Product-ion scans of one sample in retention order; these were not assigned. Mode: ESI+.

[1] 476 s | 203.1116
strong (>30%): 83.0000 101.0083 143.0573 203.1090
medium (5-30%): 62.9864 101.9521 102.0918 102.1310 102.9550 120.9383 143.0294 143.0372 161.0982 161.9696 162.0059 168.1056

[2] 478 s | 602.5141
strong (>30%): 88.1137 602.5209
weak (<5%): 88.0749 212.1095 460.2507

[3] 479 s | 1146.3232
strong (>30%): 1146.3226
medium (5-30%): 355.0692 371.1006 429.0888 445.1211 1111.2843
weak (<5%): 221.0808 223.0621 267.0012 281.0504 295.1006 297.0856 341.0158 503.1037 519.1235 519.1498 577.1282 1128.3503

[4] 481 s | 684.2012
strong (>30%): 684.2023
medium (5-30%): 221.0841 341.0183 355.0705 429.0894
weak (<5%): 147.0648 207.0332 266.9994 281.0519 295.1031 400.9826

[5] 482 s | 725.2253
strong (>30%): 725.2243
medium (5-30%): 59.0622 690.5167
weak (<5%): 665.4593

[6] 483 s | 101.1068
strong (>30%): 59.0636 101.1093
medium (5-30%): 55.0580 56.0609 84.0901
weak (<5%): 60.0461 83.0861

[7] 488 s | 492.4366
strong (>30%): 102.1287
medium (5-30%): 149.0614 251.0492 307.0981 363.1732 419.2373 419.3548 475.2846 475.3036 475.4106
weak (<5%): 60.0828 88.1108 107.0480 411.0856

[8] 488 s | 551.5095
strong (>30%): 421.3589 422.3588 478.4267 551.5131
medium (5-30%): 108.0560 149.0663 150.0605 151.0660 421.3376 477.4199
weak (<5%): 476.4113

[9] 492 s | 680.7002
strong (>30%): 663.4526
medium (5-30%): 495.2652 551.3287 607.3893 680.7028
weak (<5%): 439.1997

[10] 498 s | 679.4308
strong (>30%): 511.2433 567.3066 623.3691 679.4300
medium (5-30%): 455.1825
weak (<5%): 399.1199

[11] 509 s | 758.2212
strong (>30%): 758.2219
medium (5-30%): 281.0515 341.0183 355.0703 415.0374 429.0883 503.1080
weak (<5%): 147.0659 207.0328 221.0845 266.9991 295.1033 326.9664

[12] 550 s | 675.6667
strong (>30%): 360.3517 640.6274
medium (5-30%): 642.6663 658.6397 675.6650

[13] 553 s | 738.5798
strong (>30%): 680.6232 738.5833
medium (5-30%): 80.9471 580.5369 703.5760
weak (<5%): 432.2838 433.2762

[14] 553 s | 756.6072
strong (>30%): 696.5847 756.6075
medium (5-30%): 337.2425
weak (<5%): 397.2934

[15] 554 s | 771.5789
strong (>30%): 771.5821
medium (5-30%): 352.2187 431.2825 640.6290 711.5560 753.5750
weak (<5%): 360.3488 473.2989 651.5229 706.4595 753.5472

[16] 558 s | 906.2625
strong (>30%): 906.2604
medium (5-30%): 341.0172 355.0714 429.0886
weak (<5%): 147.0676 207.0333 221.0845 266.9984 281.0518 295.1005 400.9804 415.0358 503.1115 577.1245 889.2132 889.2473

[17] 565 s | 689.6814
strong (>30%): 654.6462
medium (5-30%): 360.3499 374.3663 503.2895 591.5052

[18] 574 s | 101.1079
strong (>30%): 59.0631 101.1091
medium (5-30%): 55.0579 56.0603 84.0900
weak (<5%): 60.0472 83.0875

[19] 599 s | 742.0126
strong (>30%): 742.0084
medium (5-30%): 577.8521 659.9301
weak (<5%): 576.8453

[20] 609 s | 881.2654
strong (>30%): 881.2633
medium (5-30%): 576.8046 577.8094 578.8170 579.8221 580.8292 608.8583 609.8672 610.8738
weak (<5%): 575.7945 581.8361 582.8126 607.8602 611.8781 612.8785 612.9125 613.8981

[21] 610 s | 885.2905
strong (>30%): 580.8282 885.2877
medium (5-30%): 581.8345 612.8843 613.8904
weak (<5%): 579.8213 582.8401 611.8753

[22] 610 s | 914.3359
strong (>30%): 914.3224
medium (5-30%): 608.8580 609.8626 613.8956
weak (<5%): 610.8704 612.8772 614.8918

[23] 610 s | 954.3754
strong (>30%): 88.1138 623.2850 847.5446 876.1355
medium (5-30%): 59.0646 371.0991 847.5102 877.6034 889.6403 907.6071 907.6517 937.6547

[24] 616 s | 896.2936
strong (>30%): 896.2860
medium (5-30%): 591.8253 592.8325 593.8401 594.8421 595.8483 596.8550 607.8513 608.8602 609.8655
weak (<5%): 590.8157 597.8685 610.8733 611.8757 612.8718 612.8911 613.8895

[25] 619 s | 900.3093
strong (>30%): 900.3113
medium (5-30%): 595.8514 596.8583 597.8657 611.8805 612.8865
weak (<5%): 594.8463 598.8678 613.8929

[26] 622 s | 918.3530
strong (>30%): 612.8851 613.8907 918.3498
medium (5-30%): 614.8988

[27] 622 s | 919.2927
strong (>30%): 613.8904 614.8941
medium (5-30%): 612.8873 615.9023

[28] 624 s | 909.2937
strong (>30%): 909.2955
medium (5-30%): 604.8346 605.8407 606.8449 607.8525 608.8600 609.8658 610.8737 611.8739
weak (<5%): 603.8347 605.8098 611.9014 612.8871 613.8779 614.9000

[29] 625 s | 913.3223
strong (>30%): 609.8679 913.3218
medium (5-30%): 608.8613 610.8741 611.8802 612.8846
weak (<5%): 607.8536 613.8919

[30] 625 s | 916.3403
strong (>30%): 611.8799 612.8865 916.3389
medium (5-30%): 610.8748 613.8921
weak (<5%): 614.8935

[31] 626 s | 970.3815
strong (>30%): 845.5317 970.3835
medium (5-30%): 74.0992 621.2898 773.5346 845.5521 905.6569 910.3979 935.6934
weak (<5%): 100.1171 863.5561 875.6011 935.7129

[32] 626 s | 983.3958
strong (>30%): 983.3997
medium (5-30%): 88.1152 923.3142 925.3277
weak (<5%): 88.0737 281.0493 506.1082 906.6521 924.3134 924.3340 925.2779 947.4080

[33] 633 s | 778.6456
strong (>30%): 473.3281 743.6203 778.6556
medium (5-30%): 116.1440 221.0478 461.2937 725.6082 761.6288
weak (<5%): 579.5372 713.5709

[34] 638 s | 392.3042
strong (>30%): 149.0233 150.0266
medium (5-30%): 167.0335 168.0370 271.9402 280.1621

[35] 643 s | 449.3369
strong (>30%): 59.0632 449.3400
weak (<5%): 88.1150 363.9365 388.9690

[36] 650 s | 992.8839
strong (>30%): 102.0917 144.1010 932.7796 992.8903
medium (5-30%): 579.5339 580.5359 867.8333 872.7855 950.7947 950.8814 975.7368
weak (<5%): 143.1181 143.1535 144.1423 871.7706 931.7963

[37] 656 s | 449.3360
strong (>30%): 59.0632 449.3397
weak (<5%): 366.2176

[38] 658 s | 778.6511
strong (>30%): 473.3329 743.6239 778.6594
medium (5-30%): 116.1430 221.0466 461.2912 579.5324 713.5676 725.6131 761.6419
weak (<5%): 193.0160

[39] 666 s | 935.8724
strong (>30%): 750.4319 858.7147 918.7610 935.8652
medium (5-30%): 575.3774 661.6690 707.8557 732.4211 806.4916 828.6633 831.6503 858.6921 858.7498 875.7195 891.7461 900.7454 900.7700 918.7964

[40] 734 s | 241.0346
strong (>30%): 180.9786
medium (5-30%): 98.9754 140.0019 181.0202 223.9736
weak (<5%): 159.0344

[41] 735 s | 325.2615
strong (>30%): 88.1140 242.1902 264.9870 325.2582
medium (5-30%): 139.0165 196.1088 208.1719 220.9736 221.0111 222.9542 223.1081 223.9838 224.1065 238.1528 263.0030 265.9553 283.1734 308.2637

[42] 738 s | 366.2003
strong (>30%): 88.1136 279.0938
medium (5-30%): 201.0471 366.2007

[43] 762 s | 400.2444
strong (>30%): 88.1131 400.2485
medium (5-30%): 74.0989 279.9336 339.9684

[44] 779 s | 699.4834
strong (>30%): 699.4935
medium (5-30%): 579.5345 601.5165

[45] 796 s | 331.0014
strong (>30%): 98.9855 174.9911 176.9888 252.9973 262.9804 314.1494 331.0024
medium (5-30%): 88.1158 90.9762 91.0551 104.9931 149.0227 150.0282 206.0927 248.9660 254.9963 270.8995 271.9409

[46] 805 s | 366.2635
strong (>30%): 88.1136 279.0938
medium (5-30%): 201.0460 366.2638

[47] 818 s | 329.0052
strong (>30%): 98.9856 174.9923 252.9982 329.0063
medium (5-30%): 176.9899 251.0001
weak (<5%): 268.9200

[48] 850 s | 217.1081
strong (>30%): 98.9760 158.0119 217.1048
medium (5-30%): 54.9883 115.9654 116.1450 133.9732 156.9340 157.0186 157.9754 173.0834 175.9855
weak (<5%): 97.9937

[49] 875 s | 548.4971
strong (>30%): 149.0599 419.3523 475.4151 548.5032
medium (5-30%): 107.0499 163.1124 167.0701 531.4756

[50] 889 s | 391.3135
strong (>30%): 149.0236
medium (5-30%): 167.0340 279.1597

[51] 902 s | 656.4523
strong (>30%): 309.0461 591.3750 621.4207 656.4608
medium (5-30%): 281.0141 337.0760 549.2905 579.3405 639.4309
weak (<5%): 439.3799

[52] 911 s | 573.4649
strong (>30%): 573.4644
medium (5-30%): 59.0639
weak (<5%): 513.1989 513.2498

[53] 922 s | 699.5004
strong (>30%): 699.4938
medium (5-30%): 579.5336 601.5176

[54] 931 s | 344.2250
strong (>30%): 327.0084 327.0788
medium (5-30%): 98.9848 174.9926 215.0265 250.9998 327.2012
weak (<5%): 344.2290

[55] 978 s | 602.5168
strong (>30%): 88.1133 602.5182
weak (<5%): 525.2105

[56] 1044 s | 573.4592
strong (>30%): 573.4652
medium (5-30%): 59.0636 453.1865 513.2401
weak (<5%): 261.1161 415.2847 513.1736 513.1912

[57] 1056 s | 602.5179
strong (>30%): 88.1135 602.5171
weak (<5%): 525.2263

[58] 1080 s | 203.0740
strong (>30%): 82.9995 101.0099 143.0546
medium (5-30%): 101.9534 102.9556 143.0200 161.0667 186.0835

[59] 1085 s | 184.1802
strong (>30%): 82.9999 101.0102 101.1080 124.0254 143.0578 184.1778
medium (5-30%): 84.0827 125.0688 142.0788

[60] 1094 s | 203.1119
strong (>30%): 82.9992 101.0094 143.0550 203.1124
medium (5-30%): 101.9490 101.9709 143.0198
weak (<5%): 125.0206 161.9707

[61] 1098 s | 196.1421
strong (>30%): 113.9519 154.9772 196.1399
medium (5-30%): 69.9628 71.9417 112.0498 154.0924
weak (<5%): 179.0990

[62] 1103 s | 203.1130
strong (>30%): 82.9996 101.0096 143.0201 143.0556 203.1154
medium (5-30%): 101.9528 101.9756 161.0638
weak (<5%): 111.0059 161.0938

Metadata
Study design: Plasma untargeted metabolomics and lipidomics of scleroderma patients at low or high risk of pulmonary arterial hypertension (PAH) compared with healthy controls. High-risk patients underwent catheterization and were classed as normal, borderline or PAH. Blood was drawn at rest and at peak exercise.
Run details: run type: standard; method: reversed-phase LC-MS, positive mode, QTOF; material: lipid standards
Title: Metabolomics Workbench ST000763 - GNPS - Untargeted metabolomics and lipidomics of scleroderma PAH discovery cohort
